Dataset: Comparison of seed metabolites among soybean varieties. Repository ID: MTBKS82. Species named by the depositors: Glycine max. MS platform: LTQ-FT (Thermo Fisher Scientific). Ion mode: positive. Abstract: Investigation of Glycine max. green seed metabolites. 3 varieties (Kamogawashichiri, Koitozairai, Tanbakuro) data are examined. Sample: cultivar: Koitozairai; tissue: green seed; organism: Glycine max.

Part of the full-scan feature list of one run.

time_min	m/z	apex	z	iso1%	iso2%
5.13	610.284	3.2e3	-	-	-
5.17	1118.727	5.5e3	1	63	-
5.17	235.180	4.5e3	-	-	-
5.17	609.308	1.3e3	-	-	-
5.17	570.327	9.5e2	-	-	-
5.22	378.035	5.0e3	-	-	-
5.22	378.025	1.7e3	-	-	-
5.22	810.872	1.0e3	-	-	-
5.27	235.181	4.5e3	-	-	-
5.27	1101.746	1.9e3	-	-	-
5.27	378.041	9.1e2	-	-	-
5.27	378.021	8.6e2	-	-	-
5.41	1140.572	2.1e3	-	-	-
5.45	1139.615	5.8e3	1	66	36
5.49	754.635	3.3e3	-	-	-
5.53	710.750	6.8e3	-	-	-
5.53	1139.700	4.7e3	1	86	35
5.53	287.162	3.1e3	-	-	-
5.53	962.637	2.5e3	-	-	-
5.53	526.758	2.0e3	-	-	-
5.53	206.881	1.5e3	-	-	-
5.53	1139.476	1.3e3	-	-	-
5.53	1141.577	1.3e3	-	-	-
5.53	628.664	1.3e3	-	-	-
5.57	794.662	1.6e3	-	-	-
5.57	290.856	1.4e3	-	-	-
5.61	206.886	6.7e3	-	-	-
5.61	753.635	6.1e3	-	-	-
5.61	292.845	5.7e3	-	-	-
5.61	1048.499	4.2e3	-	-	-
5.61	290.851	3.4e3	-	-	-
5.61	168.930	3.3e3	-	-	-
5.61	630.690	2.4e3	-	-	-
5.61	794.572	2.0e3	-	-	-
5.64	376.807	6.5e3	-	-	-
5.64	1046.499	4.7e3	-	-	-
5.64	374.799	4.3e3	-	-	-
5.64	290.854	2.9e3	-	-	-
5.64	669.673	2.8e3	-	-	-
5.64	429.240	2.5e3	-	-	-
5.64	670.673	2.5e3	-	-	-
5.64	542.691	2.2e3	-	-	-
5.64	544.708	1.9e3	-	-	-
5.64	206.888	1.9e3	-	-	-
5.64	626.710	1.7e3	-	-	-
5.64	292.850	1.4e3	-	-	-
5.68	290.840	2.7e3	-	-	-
5.68	544.741	1.6e3	-	-	-
5.71	1139.568	3.4e3	-	-	-
5.75	1139.524	1.4e3	-	-	-
5.79	610.283	1.6e3	-	-	-
5.83	810.416	5.3e3	2	91	-
5.98	235.176	9.1e2	-	-	-
6.06	652.231	6.0e3	-	-	-
6.06	148.061	5.9e3	-	-	-
6.10	258.110	3.8e3	-	-	-
6.10	148.061	3.0e3	-	-	-
6.10	148.059	1.4e3	-	-	-
6.13	455.116	6.8e3	-	-	-
6.13	814.193	6.3e3	-	-	-
6.13	504.203	3.3e3	-	-	-
6.17	417.161	6.7e3	-	-	-
6.17	505.159	5.8e3	-	-	-
6.17	609.296	1.4e3	-	-	-
6.21	505.142	3.8e3	-	-	-
6.21	705.151	3.5e3	-	-	-
6.21	684.223	2.7e3	-	-	-
6.21	505.151	2.7e3	-	-	-
6.21	487.150	1.8e3	-	-	-
6.21	684.208	1.5e3	-	-	-
6.25	1139.655	5.3e3	1	63	-
6.25	610.285	3.0e3	-	-	-
6.25	811.418	2.2e3	-	-	-
6.30	490.160	2.4e3	-	-	-
6.30	1101.746	1.4e3	-	-	-
6.30	376.027	1.1e3	-	-	-
6.34	1118.725	3.5e3	1	59	-
6.34	235.181	3.2e3	-	-	-
6.34	885.250	2.5e3	-	-	-
6.34	360.131	1.7e3	-	-	-
6.34	490.186	8.5e2	-	-	-
6.38	543.132	5.9e3	-	-	-
6.38	864.321	4.3e3	-	-	-
6.38	446.187	3.8e3	-	-	-
6.38	343.128	1.8e3	-	-	-
6.38	343.112	1.1e3	-	-	-
6.38	685.293	9.2e2	-	-	-
6.42	343.123	6.8e3	-	-	-
6.42	1189.413	3.6e3	-	-	-
6.42	685.208	2.4e3	-	-	-
6.42	476.198	2.3e3	-	-	-
6.42	343.132	1.3e3	-	-	-
6.45	325.117	6.3e3	1	23	-
6.45	1027.358	6.0e3	1	50	-
6.45	343.124	5.1e3	-	-	-
6.45	325.099	4.1e3	-	-	-
6.45	325.120	4.0e3	1	36	-
6.45	503.208	3.5e3	-	-	-
6.45	523.187	2.2e3	-	-	-
6.45	325.124	1.8e3	-	-	-
